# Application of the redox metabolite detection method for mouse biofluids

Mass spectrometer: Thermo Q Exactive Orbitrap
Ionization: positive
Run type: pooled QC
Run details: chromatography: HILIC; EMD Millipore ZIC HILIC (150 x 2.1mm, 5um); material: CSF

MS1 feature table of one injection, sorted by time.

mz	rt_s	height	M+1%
127.050	266	1.8e4	-
115.123	266	1.7e4	-
806.721	266	1.7e4	-
408.368	268	3.4e4	-
196.126	268	2.8e4	-
131.085	268	2.0e4	-
227.200	268	1.9e4	-
215.164	269	2.2e4	-
337.143	269	2.0e4	-
859.896	269	2.0e4	-
229.199	271	2.4e4	-
159.157	272	3.1e4	-
417.039	272	2.8e4	-
220.133	272	2.0e4	-
140.118	274	3.6e4	-
852.796	274	3.5e4	-
289.273	274	3.2e4	-
766.689	274	2.7e4	-
284.331	274	2.6e4	-
452.394	274	2.5e4	-
191.066	274	2.3e4	-
290.058	274	2.1e4	-
141.113	275	5.0e4	-
199.071	275	4.9e4	-
170.165	275	2.5e4	-
332.005	275	2.4e4	-
279.180	275	2.2e4	-
149.074	275	2.2e4	-
156.065	275	2.2e4	-
600.467	275	2.1e4	-
111.055	275	1.9e4	-
231.159	275	1.6e4	-
212.149	275	1.5e4	-
906.842	277	4.3e4	-
185.154	277	2.7e4	-
173.092	277	1.8e4	-
314.146	277	1.8e4	-
657.584	278	2.2e4	-
240.078	278	1.7e4	-
825.771	280	2.5e4	-
